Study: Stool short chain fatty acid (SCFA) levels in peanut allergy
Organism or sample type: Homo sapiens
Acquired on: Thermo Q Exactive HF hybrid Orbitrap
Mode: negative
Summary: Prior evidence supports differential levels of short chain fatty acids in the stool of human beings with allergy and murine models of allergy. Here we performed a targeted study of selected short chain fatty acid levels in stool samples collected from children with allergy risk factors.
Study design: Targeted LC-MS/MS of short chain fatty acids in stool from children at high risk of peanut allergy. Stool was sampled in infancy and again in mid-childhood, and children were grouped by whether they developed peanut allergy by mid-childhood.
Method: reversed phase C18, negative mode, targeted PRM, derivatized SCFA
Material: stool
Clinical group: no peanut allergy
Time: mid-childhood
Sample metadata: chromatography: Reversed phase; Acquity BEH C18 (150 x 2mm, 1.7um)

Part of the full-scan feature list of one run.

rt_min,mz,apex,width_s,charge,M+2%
8.31,326.092,8.6e3,3,-,-
8.31,417.926,8.1e3,8,-,-
8.31,435.895,5.8e3,3,-,-
8.31,227.967,5.7e3,7,-,-
8.31,455.053,1.1e4,2,-,-
8.31,438.875,8.6e3,44,-,-
8.31,415.064,6.1e3,2,-,-
8.32,339.911,9.7e3,7,-,-
8.32,223.902,8.1e3,53,-,-
8.32,394.086,1.7e4,3,-,-
8.32,280.094,1.1e4,4,-,-
8.32,242.875,7.4e3,18,-,-
8.32,189.053,5.1e3,16,-,-
8.32,310.161,1.2e4,3,-,-
8.32,166.014,5.3e3,5,-,-
8.32,271.902,5.2e3,21,-,-
8.33,199.899,1.1e4,2,-,-
8.33,322.905,8.3e3,32,-,-
8.33,294.985,6.4e3,2,-,-
8.33,307.142,2.8e4,4,-,-
8.33,388.135,8.4e3,3,-,-
8.33,298.888,5.2e3,10,-,-
8.33,160.892,5.1e3,7,-,-
8.34,445.201,7.9e3,3,-,-
8.34,294.110,6.7e3,4,-,-
8.34,185.006,5.2e3,8,-,-
8.34,463.123,2.0e4,3,1,-
8.34,392.870,7.6e3,57,-,-
8.35,290.874,6.6e3,7,-,-
8.35,210.041,5.4e3,15,-,-
8.35,172.929,5.3e3,2,-,-
8.35,339.911,7.9e3,7,-,-
8.35,191.931,7.8e3,23,-,-
8.35,239.015,7.0e3,56,-,-
8.35,272.955,5.9e3,43,-,-
8.35,230.900,5.8e3,57,-,-
8.35,303.932,5.6e3,4,-,-
8.36,385.116,1.0e4,3,-,-
8.36,402.106,6.1e3,1,-,-
8.36,366.187,7.3e3,4,-,-
8.36,264.910,5.8e3,9,-,-
8.36,339.110,5.4e3,2,-,-
8.37,458.206,6.3e3,1,-,-
8.37,290.950,5.1e3,4,-,-
8.37,191.107,5.4e3,11,-,-
8.38,278.971,6.7e3,25,-,-
8.38,293.126,6.1e3,2,-,-
8.38,458.144,1.2e4,3,-,-
8.38,401.147,1.2e4,3,-,-
8.38,204.937,6.5e3,24,-,-
8.38,190.888,6.5e3,38,-,-
8.38,267.848,6.1e3,7,-,-
8.39,355.142,6.5e3,3,-,-
8.39,423.844,5.5e3,2,-,-
8.40,352.175,2.8e4,3,-,-
8.40,354.172,1.0e4,2,-,-
8.40,342.948,7.1e3,22,-,-
8.40,385.977,1.4e4,4,-,-
8.40,384.186,1.2e4,3,-,-
8.40,199.899,8.9e3,5,-,-
8.40,378.188,7.7e3,2,-,-
8.40,228.960,7.5e3,52,-,-
8.40,259.155,7.1e3,3,-,-
8.40,413.089,6.4e3,2,-,-
8.40,430.191,5.4e3,2,-,-
8.41,315.192,2.8e4,3,-,-
8.41,185.081,1.2e4,17,-,-
8.41,271.921,2.2e4,61,-,-
8.41,338.100,1.8e4,3,-,-
8.41,368.166,7.3e3,2,-,-
8.41,207.877,5.4e3,19,-,-
8.41,294.074,5.3e3,2,-,-
8.42,160.892,5.8e3,10,-,-
8.42,166.014,5.5e3,8,-,-
8.42,162.838,5.4e3,2,-,-
8.42,188.907,5.3e3,2,-,-
8.42,214.107,5.1e3,4,-,-
8.43,322.160,2.6e4,4,-,-
8.43,453.094,1.4e4,3,-,-
8.43,327.897,7.2e3,58,-,-
8.43,301.031,5.8e3,8,-,-
8.43,290.874,5.2e3,4,-,-
8.43,485.105,1.5e4,3,-,-
8.43,363.876,5.4e3,5,-,-
8.43,288.915,5.1e3,7,-,-
8.44,199.899,9.0e3,1,-,-
8.44,166.926,8.2e3,34,-,-
8.44,156.895,6.7e3,5,-,-
8.44,451.169,5.2e3,3,-,-
8.44,480.113,1.2e4,3,-,-
8.44,339.910,8.1e3,11,-,-
8.44,168.920,6.1e3,7,-,-
8.45,385.152,3.1e4,3,1,-
8.45,174.914,2.2e4,16,-,-
8.45,319.142,7.4e3,4,-,-
8.45,247.924,1.9e4,59,-,-
8.45,424.819,8.8e3,16,-,-
8.45,229.072,5.9e3,13,-,-
8.45,192.971,5.7e3,9,-,-
8.45,160.841,5.6e3,15,-,-
8.45,216.967,5.4e3,13,-,-
8.46,277.915,1.2e4,58,-,-
8.46,199.899,7.1e3,2,-,-
8.46,363.870,7.5e3,23,-,-
8.46,181.937,5.8e3,22,-,-
8.46,368.890,3.3e4,63,-,-
8.46,339.885,1.1e4,58,-,-
8.46,458.206,5.6e3,2,-,-
8.46,267.887,5.6e3,7,-,-
8.46,355.856,5.3e3,16,-,-
8.47,450.168,1.5e4,2,-,-
8.47,256.921,5.7e3,22,-,-
8.47,234.052,5.5e3,3,-,-
8.47,174.996,2.2e4,7,-,-
8.47,368.087,1.7e4,3,-,-
8.48,414.093,1.9e4,2,-,-
8.49,298.888,5.1e3,46,-,-
8.49,366.888,5.4e3,10,-,-
8.50,253.955,2.1e4,60,-,-
8.50,199.899,1.0e4,5,-,-
8.50,237.908,5.4e3,11,-,-
8.50,373.156,5.2e3,2,-,-
8.50,301.031,5.3e3,1,-,-
8.51,370.137,1.1e4,3,-,-
8.51,343.118,6.9e3,3,-,-
8.52,420.860,6.4e3,13,-,-
8.52,294.110,2.0e4,3,-,-
8.52,369.861,1.2e4,3,-,-
8.53,168.920,5.1e3,9,-,-
8.53,227.967,5.1e3,16,-,-
8.53,214.948,5.8e3,9,-,-
8.53,194.966,5.1e3,5,-,-
8.53,249.905,5.1e3,6,-,-
8.54,343.907,2.6e4,85,-,-
8.54,298.121,1.8e4,3,-,-
8.54,315.111,1.3e4,3,-,-
8.54,300.920,6.0e3,8,-,-
8.54,274.961,5.3e3,14,-,-
8.54,187.873,5.3e3,9,-,-
8.54,252.115,2.6e4,3,-,-
8.54,398.887,1.0e4,7,-,-
8.54,199.899,8.0e3,5,-,-
8.54,288.092,6.7e3,3,-,-
8.54,475.861,5.6e3,21,-,-
8.55,183.913,6.2e3,15,-,-
8.55,323.939,5.4e3,19,-,-
8.55,284.932,5.2e3,13,-,-
8.55,265.890,1.3e4,59,-,-
8.55,411.855,5.6e3,8,-,-
8.55,441.893,5.3e3,20,-,-
8.56,263.890,5.5e3,6,-,-
8.56,276.923,5.1e3,5,-,-
8.56,217.865,2.1e4,59,-,-
8.56,173.081,1.1e4,60,-,-
8.56,180.929,7.5e3,4,-,-
8.57,470.144,9.0e3,3,-,-
8.57,352.873,6.1e3,20,-,-
8.57,162.838,5.1e3,8,-,-
8.58,267.848,7.2e3,43,-,-
8.58,196.025,5.8e3,7,-,-
8.58,380.924,5.3e3,3,-,-
8.58,213.113,8.6e3,5,-,-
8.58,247.963,6.5e3,23,-,-
8.58,363.889,5.4e3,9,-,-
8.58,256.937,5.1e3,11,-,-
8.59,215.868,3.2e4,58,-,-
8.59,174.997,2.1e4,5,-,-
8.59,235.990,1.3e4,11,-,-
8.59,181.016,1.1e4,11,-,-
8.59,393.173,6.3e3,19,-,-
8.59,243.011,6.0e3,12,-,-
8.60,220.913,5.7e3,6,-,-
8.60,212.911,5.2e3,9,-,-
8.60,215.010,2.5e4,3,-,-
8.60,370.887,1.4e4,60,-,-
8.60,463.123,1.0e4,3,-,-
8.60,250.145,9.3e3,58,-,-
8.60,247.084,7.8e3,3,-,-
8.60,199.002,5.9e3,36,-,-
8.60,190.947,1.4e4,22,-,-
8.60,316.888,9.1e3,25,-,-
8.60,199.899,9.0e3,3,-,-
8.60,407.873,8.7e3,31,-,-
8.60,290.874,6.1e3,11,-,-
8.60,222.886,5.6e3,24,-,-
8.60,236.979,5.2e3,14,-,-
8.61,388.892,9.0e3,59,-,-
8.61,198.922,5.2e3,10,-,-
8.61,218.970,6.7e3,55,-,-
8.62,193.926,6.6e3,30,-,-
8.62,239.129,5.8e3,20,-,-
8.63,222.052,2.4e4,3,-,-
8.63,180.930,9.7e3,5,-,-
8.63,182.945,7.2e3,58,-,-
8.63,174.915,2.1e4,3,-,-
8.63,235.863,1.2e4,8,-,-
8.63,207.878,5.3e3,9,-,-
8.64,199.899,6.8e3,2,-,-
8.64,317.893,5.4e3,23,-,-
8.64,456.128,2.6e4,3,1,-
8.65,174.915,1.6e4,4,-,-
8.65,426.084,1.4e4,3,-,-
8.65,346.137,1.3e4,3,-,-
8.65,352.873,6.6e3,17,-,-
8.65,491.071,1.0e4,3,-,-
8.65,447.062,7.4e3,2,-,-
8.65,489.001,5.9e3,2,-,-
8.65,485.074,5.6e3,2,-,-
8.65,489.032,5.5e3,3,-,-
8.66,485.995,2.4e4,5,-,-
8.66,234.052,9.9e3,3,-,-
8.66,199.899,7.0e3,2,-,-
8.66,448.087,6.3e3,2,-,-
8.66,272.945,6.1e3,33,-,-
8.66,348.860,5.8e3,2,-,-
8.66,421.843,5.3e3,9,-,-
8.66,445.065,2.0e4,3,-,-
8.66,373.156,2.0e4,3,-,-
8.66,447.222,1.9e4,13,-,-
8.66,378.148,1.4e4,3,-,-
8.66,472.084,8.3e3,4,-,-
8.66,477.076,5.4e3,3,-,-
8.66,469.031,1.2e4,4,-,-
8.66,219.923,8.0e3,5,-,-
8.66,373.091,7.3e3,2,-,-
8.66,339.911,6.8e3,17,-,-
8.66,249.905,5.9e3,15,-,-
8.66,180.812,5.8e3,8,-,-
8.66,162.982,5.4e3,8,-,-
8.66,382.912,5.2e3,4,-,-
8.66,267.887,5.1e3,6,-,-
8.67,467.033,1.1e4,4,-,-
8.67,225.916,6.1e3,58,-,-
8.67,487.993,5.6e3,4,-,-
8.67,323.901,7.0e3,52,-,-
8.67,354.897,6.8e3,7,-,-
8.68,363.876,6.5e3,12,-,-
8.68,166.907,6.5e3,14,-,-
8.68,416.847,5.4e3,4,-,-
8.68,241.133,8.5e3,4,-,-
8.68,433.837,5.2e3,17,-,-
8.69,307.142,1.1e4,3,-,-
8.69,199.898,7.9e3,5,-,-
8.69,284.932,5.5e3,32,-,-
8.69,411.856,5.4e3,2,-,-
8.69,174.926,9.2e3,46,-,-
8.69,263.890,6.4e3,9,-,-
8.69,456.862,5.1e3,13,-,-
8.69,380.238,2.3e4,13,-,-
8.69,182.896,6.9e3,50,-,-
8.69,209.921,6.2e3,17,-,-
8.69,226.928,5.7e3,3,-,-
8.70,380.923,5.7e3,14,-,-
8.70,328.895,5.2e3,25,-,-
8.71,171.946,9.3e3,14,-,-
8.71,447.910,6.8e3,46,-,-
8.71,274.961,5.1e3,25,-,-
8.72,198.093,2.0e4,3,-,-
8.73,227.967,6.0e3,25,-,-
8.73,295.882,5.1e3,20,-,-
8.74,333.895,7.5e3,21,-,-
8.74,166.014,5.3e3,19,-,-
8.74,198.922,5.2e3,11,-,-
8.75,205.839,1.8e4,58,-,-
8.75,339.910,6.7e3,26,-,-
8.75,211.097,1.1e4,16,-,-
8.75,199.899,8.1e3,6,-,-
8.77,277.907,5.3e3,2,-,-
8.77,180.931,6.5e3,5,-,-
8.78,419.108,6.8e3,2,-,-
8.78,356.112,1.4e4,2,-,-
8.78,174.916,1.2e4,3,-,-
8.78,174.997,2.2e4,5,-,-
8.78,235.990,1.4e4,5,-,-
8.78,165.894,1.3e4,58,-,-
8.78,181.016,1.1e4,11,-,-
8.78,222.962,9.5e3,35,-,-
8.78,199.899,9.1e3,7,-,-
8.78,196.947,7.8e3,9,-,-
8.78,243.011,6.3e3,27,-,-
8.78,236.068,5.5e3,2,-,-
8.79,207.984,5.6e3,11,-,-
8.79,209.834,7.3e3,56,-,-
8.79,177.952,5.7e3,22,-,-
8.79,290.874,5.6e3,30,-,-
8.80,469.914,9.0e3,35,-,-
8.80,212.911,6.1e3,19,-,-
8.81,305.188,8.9e3,2,-,-
8.81,351.193,1.8e4,3,-,-
8.81,373.175,6.2e3,2,-,-
8.82,180.929,9.8e3,3,-,-
8.82,191.931,7.7e3,9,-,-
8.82,355.856,5.8e3,12,-,-
8.82,210.929,5.3e3,4,-,-
8.83,491.185,3.4e4,2,1,31
8.83,163.897,3.3e4,58,-,-
8.83,174.914,2.1e4,2,-,-
8.83,395.909,1.6e4,60,-,-
8.83,235.862,1.3e4,3,-,-
8.83,267.873,8.8e3,3,-,-
8.83,301.935,5.9e3,15,-,-
8.83,199.899,1.1e4,6,-,-
8.83,330.900,1.9e4,60,-,-
8.84,214.019,1.5e4,24,-,-
8.84,477.191,1.1e4,3,-,-
8.84,455.097,7.6e3,3,-,-
8.86,219.950,1.6e4,58,-,-
8.86,472.159,2.3e4,2,-,-
8.86,215.010,1.9e4,2,-,-
8.86,366.888,6.1e3,21,-,-
8.86,162.019,1.1e4,8,-,-
8.86,415.867,5.5e3,15,-,-
8.87,174.997,2.2e4,8,-,-
8.87,235.991,1.3e4,15,-,-
8.87,482.878,6.1e3,53,-,-
8.87,281.003,7.8e3,24,-,-
8.88,301.919,2.1e4,59,-,-
8.88,363.889,5.1e3,3,-,-
8.88,360.975,6.2e3,32,-,-
8.89,222.886,6.1e3,19,-,-
8.89,484.160,6.1e3,2,-,-
8.89,453.927,5.8e3,9,-,-
8.90,215.010,2.1e4,1,-,-
8.90,196.947,8.1e3,6,-,-
8.91,181.973,2.7e4,9,-,-
8.91,322.141,2.1e4,3,-,-
8.91,300.920,5.8e3,10,-,-
8.91,411.855,5.8e3,28,-,-
8.91,476.191,5.3e3,2,-,-
8.91,181.016,1.1e4,11,-,-
8.91,366.888,6.6e3,7,-,-
8.91,217.164,5.4e3,2,-,-
8.91,303.074,5.9e3,2,-,-
8.92,242.875,7.5e3,3,-,-
8.92,377.219,5.4e3,11,-,-
8.92,174.913,1.6e4,2,-,-
8.92,280.939,7.2e3,11,-,-
8.92,256.937,5.4e3,23,-,-
8.93,402.119,1.3e4,3,-,-
8.93,235.860,1.0e4,3,-,-
8.93,180.929,7.8e3,6,-,-
8.93,199.899,6.8e3,3,-,-
8.93,323.939,5.4e3,22,-,-
8.93,166.907,5.3e3,15,-,-
8.93,492.807,5.1e3,11,-,-
8.94,159.102,1.1e4,17,-,-
8.94,159.893,5.4e3,8,-,-
8.94,324.173,1.3e4,3,-,-
8.94,498.013,1.1e4,3,1,-
8.95,413.890,1.2e4,60,-,-
8.95,174.997,2.1e4,2,-,-
8.95,329.839,1.0e4,37,-,-
8.95,199.898,7.5e3,9,-,-
8.96,216.132,1.7e4,4,-,-
8.96,295.882,5.5e3,25,-,-
8.96,156.895,5.5e3,42,-,-
8.96,488.895,1.1e4,21,-,-
8.96,154.898,9.0e3,57,-,-
8.96,382.862,5.8e3,24,-,-
8.96,321.904,9.5e3,57,-,-
8.97,237.111,2.5e4,4,-,-
8.97,317.893,5.2e3,32,-,-
8.97,380.108,7.4e3,3,-,-
8.97,261.920,5.3e3,20,-,-
8.98,443.866,2.2e4,61,-,-
8.98,191.931,7.3e3,17,-,-
8.98,302.092,2.4e4,3,-,-
8.98,365.004,1.4e4,3,-,-
8.98,402.090,1.0e4,3,-,-
8.98,304.089,9.4e3,2,-,-
8.98,305.099,6.6e3,5,-,-
8.98,336.168,5.9e3,2,-,-
8.99,344.145,3.3e4,3,1,-
8.99,363.006,2.1e4,3,-,-
8.99,174.915,2.0e4,4,-,-
8.99,196.947,9.9e3,2,-,-
8.99,365.890,8.6e3,15,-,-
8.99,159.066,8.4e3,59,-,-
8.99,267.112,8.0e3,3,-,-
8.99,396.073,6.4e3,3,-,-
8.99,352.873,6.1e3,9,-,-
8.99,287.913,6.1e3,8,-,-
8.99,326.855,5.5e3,4,-,-
9.00,305.918,1.4e4,25,-,-
9.00,411.038,7.4e3,4,-,-
9.00,246.965,1.2e4,58,-,-
9.00,278.971,5.7e3,13,-,-
9.01,271.925,8.8e3,15,-,-
9.01,324.943,5.6e3,13,-,-
9.02,404.122,7.2e3,3,-,-
9.02,431.133,6.3e3,3,-,-
9.02,268.077,5.1e3,4,-,-
9.02,277.877,1.0e4,10,-,-
9.02,181.016,1.0e4,4,-,-
9.02,416.848,5.3e3,19,-,-
9.02,297.993,8.0e3,10,-,-
9.03,456.862,5.6e3,8,-,-
9.03,174.997,2.1e4,5,-,-
9.03,267.887,5.7e3,8,-,-
9.03,191.107,5.7e3,32,-,-
